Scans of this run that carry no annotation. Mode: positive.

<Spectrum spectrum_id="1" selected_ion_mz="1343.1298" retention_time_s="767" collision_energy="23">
<mz>279.9542 341.2706 369.3003 397.3312 409.0449 425.3633 525.4647 590.6941 642.3594 767.6570 785.6615 795.6847 883.7422 893.7578 909.7864 911.7717 916.4508 939.8007 967.8395 1125.9297 1153.9558 1154.9647 1181.9869 1182.9944 1210.0265 1334.4084</mz>
<rel_int>4 6 60 58 4 8 14 4 4 11 5 7 4 5 5 33 4 34 6 6 41 5 100 6 5 5</rel_int>
</Spectrum>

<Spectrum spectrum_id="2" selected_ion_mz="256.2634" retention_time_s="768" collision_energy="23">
<mz>256.1859 256.2632</mz>
<rel_int>1 100</rel_int>
</Spectrum>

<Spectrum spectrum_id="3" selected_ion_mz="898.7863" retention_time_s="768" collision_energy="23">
<mz>248.7412 265.2534 306.7640 474.3052 599.5031 600.5089 601.5181 602.5225 603.5332 668.9346 875.3748 881.7631 898.7929</mz>
<rel_int>2 2 2 2 51 9 76 4 15 2 2 5 100</rel_int>
</Spectrum>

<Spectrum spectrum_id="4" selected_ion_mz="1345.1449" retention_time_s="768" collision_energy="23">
<mz>243.1959 341.2677 369.3000 370.3029 397.3311 398.3347 425.3612 509.4710 527.4817 643.5651 741.6403 769.6691 787.6795 797.7047 815.7074 885.7545 895.7744 913.7845 923.8050 941.8160 942.8204 969.8480 1127.9528 1155.9716 1156.9698 1184.0033 1185.0079 1212.0403</mz>
<rel_int>2 5 62 4 64 4 7 3 16 4 2 18 4 7 2 5 5 42 9 44 2 5 3 38 3 100 11 8</rel_int>
</Spectrum>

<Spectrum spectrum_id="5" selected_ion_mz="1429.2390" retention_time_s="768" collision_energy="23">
<mz>304.7059 365.0849 452.4565 457.3604 558.7801 629.5872 936.7993 1033.4468 1372.0825</mz>
<rel_int>89 81 75 72 85 86 96 85 100</rel_int>
</Spectrum>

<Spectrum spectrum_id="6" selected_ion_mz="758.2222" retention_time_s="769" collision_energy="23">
<mz>83.0415 109.8430 122.0433 149.0452 167.0551 184.0736 203.0707 221.0846 225.0428 239.0953 281.0506 295.1033 299.0617 341.0185 355.0696 359.0285 369.1228 415.0360 429.0882 503.1075 693.4493 715.6252 758.2263</mz>
<rel_int>6 5 5 15 10 15 4 20 9 21 38 10 100 17 54 31 8 41 58 62 5 11 9</rel_int>
</Spectrum>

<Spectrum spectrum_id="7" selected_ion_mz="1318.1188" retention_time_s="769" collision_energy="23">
<mz>243.1961 341.2690 345.2904 369.2999 370.3037 394.7550 397.3311 398.3346 511.4890 523.5103 528.4869 529.4975 564.4673 640.4304 645.5817 675.7044 743.6551 770.6703 771.6845 772.6953 789.6940 799.7161 887.7684 897.7902 914.7853 915.8002 943.8323 1129.9594 1156.9772 1157.9857 1158.9952 1186.0216</mz>
<rel_int>5 16 2 92 15 2 21 4 3 3 4 28 2 3 3 2 7 4 30 3 6 6 8 6 3 33 8 18 3 100 10 15</rel_int>
</Spectrum>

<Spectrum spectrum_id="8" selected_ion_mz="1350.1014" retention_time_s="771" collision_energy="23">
<mz>397.3310 398.3350 1188.0277 1189.0258 1350.1008</mz>
<rel_int>1 1 1 1 100</rel_int>
</Spectrum>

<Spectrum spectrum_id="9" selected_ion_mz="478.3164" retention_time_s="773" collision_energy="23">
<mz>53.0267 86.0149 105.0553 117.0797 148.9640 202.0656 319.8878</mz>
<rel_int>52 45 45 48 52 100 52</rel_int>
</Spectrum>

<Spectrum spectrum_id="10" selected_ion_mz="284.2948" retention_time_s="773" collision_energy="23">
<mz>252.1143 284.2946</mz>
<rel_int>1 100</rel_int>
</Spectrum>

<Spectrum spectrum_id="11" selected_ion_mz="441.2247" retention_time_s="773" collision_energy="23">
<mz>63.0498 64.9774 66.0669 90.0291 105.9055 112.9916 143.8285 441.2247</mz>
<rel_int>1 1 1 1 1 1 1 100</rel_int>
</Spectrum>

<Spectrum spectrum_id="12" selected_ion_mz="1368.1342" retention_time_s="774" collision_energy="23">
<mz>146.9581 147.9657 189.1185 369.2991 370.3023 397.3311 398.3351 399.3365 425.3629 426.3666 522.4376 523.4510 639.5336 764.6255 765.6367 783.6433 793.6681 909.7500 937.7830 965.8183 1055.9248 1151.9366 1178.9631 1179.9684 1180.9711 1193.7188 1208.0026 1209.0081 1230.9745 1321.0172</mz>
<rel_int>4 4 5 49 6 93 10 5 50 6 7 21 10 7 20 5 17 23 48 15 4 13 5 68 12 5 100 8 6 5</rel_int>
</Spectrum>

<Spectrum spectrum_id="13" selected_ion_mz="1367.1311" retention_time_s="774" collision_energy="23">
<mz>307.1741 369.2989 397.3317 425.3621 451.7700 458.3755 497.9174 521.4333 636.6038 763.6238 791.6577 861.2783 907.7410 935.7748 963.8097 1118.6371 1177.9574 1205.9902 1207.0033 1268.9980</mz>
<rel_int>8 42 100 43 8 10 8 38 9 29 24 9 20 32 11 9 76 94 12 10</rel_int>
</Spectrum>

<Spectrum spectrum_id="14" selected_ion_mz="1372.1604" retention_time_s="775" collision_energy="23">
<mz>204.2168 217.8784 228.9324 276.2374 346.3571 369.3009 370.3033 397.3302 425.3615 436.6617 527.4821 648.4490 676.6871 871.5349 913.7817 941.8121 969.8475 1091.0616 1155.9591 1183.9987 1212.0327</mz>
<rel_int>8 8 9 10 9 41 9 82 37 8 16 9 8 10 31 66 42 10 11 86 100</rel_int>
</Spectrum>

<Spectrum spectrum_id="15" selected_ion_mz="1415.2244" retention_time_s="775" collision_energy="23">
<mz>168.1727 184.9491 202.0889 243.2673 265.9497 407.9788 772.2171 979.9249</mz>
<rel_int>50 57 100 75 54 58 57 63</rel_int>
</Spectrum>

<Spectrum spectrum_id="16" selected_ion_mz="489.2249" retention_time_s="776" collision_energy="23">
<mz>106.8732 125.0621 202.0888 208.9622 327.9019 363.2108 370.7360 377.1879 411.1553 420.2381 433.2500 489.2253</mz>
<rel_int>1 1 2 1 1 1 1 3 2 2 2 100</rel_int>
</Spectrum>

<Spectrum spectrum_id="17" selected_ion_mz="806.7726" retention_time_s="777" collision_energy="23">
<mz>102.1279 103.9808 160.1640 169.1432 202.8238 283.7747 444.5087 474.4565 779.0424</mz>
<rel_int>100 34 45 34 35 34 38 40 37</rel_int>
</Spectrum>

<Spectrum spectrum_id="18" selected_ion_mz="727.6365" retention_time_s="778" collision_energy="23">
<mz>102.1278 167.9363 223.2111 261.1317 359.2919 391.3052 404.8659 410.9199 535.0768 545.7917 643.5889 685.6422 689.3632 698.0734 722.4467 727.6354</mz>
<rel_int>4 1 1 1 11 2 1 1 1 1 3 1 1 1 1 100</rel_int>
</Spectrum>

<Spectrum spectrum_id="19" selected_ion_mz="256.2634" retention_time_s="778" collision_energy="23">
<mz>256.2633</mz>
<rel_int>100</rel_int>
</Spectrum>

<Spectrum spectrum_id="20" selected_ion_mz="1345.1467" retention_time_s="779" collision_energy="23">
<mz>243.1958 271.2269 341.2683 369.2999 370.3035 397.3310 398.3344 425.3627 509.4708 527.4818 643.5634 741.6406 751.6606 769.6694 787.6816 797.7000 885.7575 895.7743 913.7847 914.7865 923.8065 941.8159 942.8143 969.8513 1127.9463 1155.9725 1156.9679 1184.0033 1185.0051 1212.0347</mz>
<rel_int>4 2 5 62 3 65 4 6 4 20 4 2 2 26 5 13 3 7 30 2 8 34 4 4 3 43 4 100 10 6</rel_int>
</Spectrum>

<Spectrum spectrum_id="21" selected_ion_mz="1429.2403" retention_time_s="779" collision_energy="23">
<mz>180.9033 202.0890 257.9617 305.9148 662.1519 749.3742</mz>
<rel_int>61 100 63 61 67 74</rel_int>
</Spectrum>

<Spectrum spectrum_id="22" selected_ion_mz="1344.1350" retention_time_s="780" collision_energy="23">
<mz>202.0889 242.9513 341.2691 369.2998 370.3037 397.3312 398.3351 425.3619 507.4519 520.4605 525.4656 526.4703 527.4833 768.6587 769.6705 796.7000 797.7049 911.7700 912.7709 913.7842 922.8021 939.8021 940.8047 941.8130 982.9199 1153.9546 1154.9596 1155.9747 1181.9916 1182.9901 1184.0032 1212.0358</mz>
<rel_int>8 4 16 87 17 93 9 9 6 5 8 6 24 18 20 5 7 11 20 23 5 10 28 26 5 8 33 43 7 73 100 14</rel_int>
</Spectrum>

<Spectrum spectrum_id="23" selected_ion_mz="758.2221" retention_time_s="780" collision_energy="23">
<mz>149.0450 184.0734 221.0852 225.0427 239.0957 281.0510 295.1037 299.0617 341.0183 355.0706 359.0280 369.1226 415.0370 429.0879 443.7813 461.3293 503.1078 715.6277 716.6336 758.2236</mz>
<rel_int>12 15 16 7 14 43 8 100 7 40 37 7 42 57 6 5 63 16 12 9</rel_int>
</Spectrum>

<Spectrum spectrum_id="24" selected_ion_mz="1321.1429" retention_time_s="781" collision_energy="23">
<mz>139.8454 202.0888 341.2686 369.2999 370.3046 397.3315 647.5936 791.7120 889.7856 917.8173 945.8512 1131.9746 1160.0038 1161.0129 1188.0323</mz>
<rel_int>5 7 14 81 9 26 7 10 14 54 12 16 100 16 12</rel_int>
</Spectrum>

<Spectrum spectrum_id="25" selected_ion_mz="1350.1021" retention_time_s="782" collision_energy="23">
<mz>369.3001 370.3025 397.3305 398.3354 773.6904 801.7202 917.8160 945.8381 1159.9933 1160.9991 1188.0250 1189.0292 1350.1016</mz>
<rel_int>1 1 1 1 1 1 1 1 1 1 2 3 100</rel_int>
</Spectrum>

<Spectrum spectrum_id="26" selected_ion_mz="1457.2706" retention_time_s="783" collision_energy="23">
<mz>178.1218 202.0658 483.4600 987.2487 1189.8798 1352.1141 1400.1189</mz>
<rel_int>51 79 53 55 54 62 100</rel_int>
</Spectrum>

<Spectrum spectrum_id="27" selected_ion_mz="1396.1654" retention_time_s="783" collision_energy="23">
<mz>202.0889 205.1255 217.7940 217.8091 315.2886 369.3003 397.3313 425.3621 426.3654 453.3943 476.4160 496.4493 522.4406 523.4501 639.5313 758.1424 765.6405 793.6713 821.6931 937.7883 965.8160 1058.4640 1179.9719 1206.9966 1207.9991 1236.0331 1353.1271</mz>
<rel_int>15 10 9 9 11 31 81 68 20 31 10 11 19 12 13 10 18 19 10 25 24 10 17 11 92 100 11</rel_int>
</Spectrum>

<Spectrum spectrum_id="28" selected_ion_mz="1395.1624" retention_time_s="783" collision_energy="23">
<mz>165.9318 202.0890 305.0417 369.3002 397.3316 398.3366 425.3620 453.3944 521.4364 637.5162 763.6239 791.5691 791.6560 819.6859 827.0676 907.7382 935.7709 963.8032 991.8358 1115.9734 1149.9310 1177.9590 1205.9924 1206.9865 1234.0212</mz>
<rel_int>8 15 10 35 72 15 63 39 70 12 25 10 31 12 9 10 33 29 20 9 11 34 98 11 100</rel_int>
</Spectrum>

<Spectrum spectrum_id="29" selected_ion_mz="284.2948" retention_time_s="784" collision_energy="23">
<mz>284.2945</mz>
<rel_int>100</rel_int>
</Spectrum>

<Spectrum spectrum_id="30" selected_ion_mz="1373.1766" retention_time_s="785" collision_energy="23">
<mz>155.1428 271.2268 341.2686 369.2999 370.3011 397.3312 398.3343 425.3627 453.3950 527.4825 536.4810 643.5676 745.6362 769.6701 787.6818 797.7009 815.7094 843.9284 895.7756 912.7975 913.7859 923.8016 941.8149 942.8163 951.8396 969.8463 1155.9707 1183.0005 1184.0049 1185.0072 1212.0356 1213.0391 1240.0691</mz>
<rel_int>3 3 3 44 3 86 5 49 7 17 3 4 3 16 5 17 5 3 4 3 34 9 65 5 4 33 14 4 75 11 100 10 8</rel_int>
</Spectrum>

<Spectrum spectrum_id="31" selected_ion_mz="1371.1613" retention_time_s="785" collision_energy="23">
<mz>205.2225 369.2995 370.3023 397.3312 398.3356 425.3612 426.3166 525.4645 581.9166 767.6554 795.6802 813.6915 911.7795 939.7918 967.8299 1080.6219 1153.9590 1181.9873 1210.0199 1211.0225</mz>
<rel_int>8 36 10 87 9 49 6 15 7 19 15 10 21 56 33 8 16 98 100 13</rel_int>
</Spectrum>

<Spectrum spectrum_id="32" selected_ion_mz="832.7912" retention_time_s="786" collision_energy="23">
<mz>102.1277 221.0846 239.0947 240.7612 281.0522 299.0623 343.2109 355.0698 356.0712 415.0394 429.0892 503.1074 751.5292</mz>
<rel_int>89 11 16 8 11 26 8 100 13 10 18 9 8</rel_int>
</Spectrum>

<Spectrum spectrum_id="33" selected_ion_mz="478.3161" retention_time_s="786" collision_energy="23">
<mz>89.0563 104.0287 179.0946 369.2655 404.3815</mz>
<rel_int>93 89 94 100 100</rel_int>
</Spectrum>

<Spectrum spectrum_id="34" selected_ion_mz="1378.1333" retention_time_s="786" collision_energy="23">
<mz>1189.0323 1217.0508 1378.1317</mz>
<rel_int>1 1 100</rel_int>
</Spectrum>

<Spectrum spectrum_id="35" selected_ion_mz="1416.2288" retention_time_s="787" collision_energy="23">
<mz>265.1780 272.1870 373.1136 391.3947 495.5906 555.5336 756.3703 934.7473</mz>
<rel_int>74 71 86 79 84 92 100 79</rel_int>
</Spectrum>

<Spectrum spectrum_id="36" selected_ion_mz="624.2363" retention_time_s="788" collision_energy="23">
<mz>133.8697 134.8552 166.9099 200.1786 221.0845 239.0941 274.7362 295.1031 369.1229 376.8095</mz>
<rel_int>28 27 29 30 58 45 33 100 40 35</rel_int>
</Spectrum>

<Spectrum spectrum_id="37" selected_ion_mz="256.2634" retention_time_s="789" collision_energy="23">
<mz>256.1862 256.2631</mz>
<rel_int>1 100</rel_int>
</Spectrum>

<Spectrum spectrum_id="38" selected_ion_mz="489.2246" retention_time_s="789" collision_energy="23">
<mz>78.0019 82.9453 319.0588 347.1978 377.1866 418.9978 433.2518 489.2248</mz>
<rel_int>1 1 1 1 2 1 3 100</rel_int>
</Spectrum>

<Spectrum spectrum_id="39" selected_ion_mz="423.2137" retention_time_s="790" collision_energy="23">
<mz>89.0598 133.0858 139.8477 170.8389 317.8489 410.9211 423.2139</mz>
<rel_int>4 2 1 2 1 2 100</rel_int>
</Spectrum>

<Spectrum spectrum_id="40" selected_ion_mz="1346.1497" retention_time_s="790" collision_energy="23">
<mz>225.1855 243.1954 271.2258 341.2687 369.2997 370.3032 397.3315 398.3349 425.3617 426.3660 511.4855 527.4836 528.4857 529.4977 645.5817 743.6581 770.6741 771.6846 789.6945 799.7181 817.7300 897.7836 914.7833 915.8002 925.8166 942.8184 943.8310 971.8619 1129.9529 1156.9873 1157.9844 1159.0039 1185.0116 1186.0176 1187.0170 1214.0480</mz>
<rel_int>3 5 3 5 73 7 67 12 9 3 5 2 3 24 5 4 6 28 4 11 3 3 4 23 7 4 23 4 3 5 48 4 8 100 9 10</rel_int>
</Spectrum>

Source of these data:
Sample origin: Homo sapiens
Instrument: Thermo Orbitrap Exploris 240
Material: cultured fibroblast cells
Treatment: HCMV infection (TB40/E-GFP)
Time: 72 hours post infection
Strain: HFF-hTERT fibroblasts
This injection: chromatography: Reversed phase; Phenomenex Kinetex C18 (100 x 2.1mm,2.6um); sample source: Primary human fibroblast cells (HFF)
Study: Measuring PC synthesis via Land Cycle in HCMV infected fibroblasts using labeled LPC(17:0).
